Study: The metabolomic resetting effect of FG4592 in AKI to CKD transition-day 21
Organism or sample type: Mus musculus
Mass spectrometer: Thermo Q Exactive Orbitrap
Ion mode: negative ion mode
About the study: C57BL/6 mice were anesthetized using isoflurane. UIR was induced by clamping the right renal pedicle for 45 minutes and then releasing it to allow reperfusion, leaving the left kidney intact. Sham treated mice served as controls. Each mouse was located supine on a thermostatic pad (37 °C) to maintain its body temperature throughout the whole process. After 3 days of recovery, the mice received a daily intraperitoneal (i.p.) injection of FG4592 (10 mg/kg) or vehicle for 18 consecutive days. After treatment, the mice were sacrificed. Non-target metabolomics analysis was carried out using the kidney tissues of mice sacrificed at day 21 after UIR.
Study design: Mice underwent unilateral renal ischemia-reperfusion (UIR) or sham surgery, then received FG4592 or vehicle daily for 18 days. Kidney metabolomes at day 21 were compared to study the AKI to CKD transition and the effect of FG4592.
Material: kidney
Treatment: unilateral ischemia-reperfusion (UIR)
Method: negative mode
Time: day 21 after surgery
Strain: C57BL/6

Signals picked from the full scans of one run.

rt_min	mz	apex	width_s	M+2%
1.60	176.092	2.4e5	6	-
1.60	156.077	2.4e5	9	-
1.60	174.101	2.1e5	7	-
1.60	231.063	1.5e5	7	-
1.60	230.126	1.3e5	6	-
1.60	136.033	8.9e4	31	-
1.60	136.050	8.5e4	8	-
1.60	218.067	6.2e4	4	-
1.63	222.098	7.4e5	12	-
1.63	353.157	7.2e5	5	-
1.63	199.037	6.6e5	5	-
1.63	187.108	4.9e5	5	-
1.63	339.141	2.9e5	6	-
1.63	378.122	2.6e5	6	-
1.63	198.038	2.5e5	9	-
1.63	234.062	2.2e5	6	-
1.63	362.158	2.2e5	6	-
1.63	380.138	1.9e5	6	-
1.63	206.114	1.6e5	6	-
1.63	174.040	1.3e5	8	-
1.63	415.140	1.2e5	6	-
1.63	308.099	1.2e5	5	-
1.63	227.104	1.0e5	11	-
1.63	366.189	1.0e5	8	-
1.63	233.150	9.8e4	6	-
1.63	408.132	8.7e4	7	-
1.63	100.039	8.7e4	17	-
1.63	123.027	5.1e4	49	-
1.65	387.115	6.6e5	5	-
1.65	258.057	5.3e5	6	-
1.65	91.002	4.7e5	9	-
1.65	192.033	4.6e5	6	-
1.65	252.120	4.6e5	8	-
1.65	258.075	4.0e5	8	-
1.65	133.049	3.5e5	8	-
1.65	146.081	3.4e5	9	-
1.65	203.103	2.9e5	5	-
1.65	341.110	2.8e5	5	-
1.65	255.988	2.7e5	8	-
1.65	335.158	2.5e5	8	-
1.65	210.098	1.9e5	8	-
1.65	316.115	1.7e5	12	-
1.65	260.072	1.6e5	6	-
1.65	325.126	1.3e5	6	-
1.65	284.126	1.1e5	6	-
1.65	257.983	1.1e5	8	-
1.65	173.081	8.9e4	8	-
1.65	410.148	8.8e4	6	-
1.65	105.029	7.4e4	6	-
1.65	148.060	7.1e4	10	-
1.65	211.997	5.9e4	11	-
1.65	372.035	4.5e4	8	-
1.68	371.113	6.6e5	6	-
1.68	549.168	5.7e5	9	-
1.68	150.002	5.5e5	6	-
1.68	120.011	4.3e5	6	-
1.68	299.099	3.2e5	6	-
1.68	230.997	3.1e5	5	-
1.68	711.222	2.3e5	8	-
1.68	198.077	2.0e5	8	-
1.68	253.093	1.1e5	12	-
1.68	169.061	1.0e5	5	-
1.68	277.141	7.4e4	11	-
1.68	96.959	5.1e4	18	-
1.68	163.014	3.3e4	22	-
1.71	127.039	7.6e5	6	-
1.71	213.038	6.6e5	5	-
1.71	366.141	5.0e5	6	-
1.71	174.076	4.7e5	6	-
1.71	172.024	2.8e5	11	-
1.71	232.046	2.7e5	11	-
1.71	325.115	2.3e5	6	-
1.71	187.119	2.2e5	9	-
1.71	184.061	2.0e5	6	-
1.71	241.082	1.1e5	11	-
1.71	228.124	8.4e4	6	-
1.71	196.061	3.5e4	21	-
1.71	161.023	3.2e4	17	-
1.71	196.984	3.2e4	19	-
1.71	92.673	2.9e4	12	-
1.73	127.012	6.5e5	5	-
1.73	130.086	5.7e5	42	-
1.73	229.084	5.7e5	6	-
1.73	305.136	1.7e5	8	-
1.73	326.058	1.4e5	6	-
1.73	292.014	1.2e5	6	-
1.73	283.105	9.7e4	8	-
1.73	191.056	9.1e4	11	-
1.73	184.073	8.7e4	8	-
1.73	205.035	8.2e4	9	-
1.73	155.081	8.0e4	9	-
1.73	151.050	6.4e4	28	-
1.73	88.002	6.0e4	20	-
1.73	89.026	4.9e4	12	-
1.73	96.008	4.4e4	23	-
1.73	109.028	3.0e4	23	-
1.76	162.022	8.0e5	5	-
1.76	159.065	6.2e5	6	-
1.76	193.071	4.9e5	6	-
1.76	172.061	2.9e5	11	-
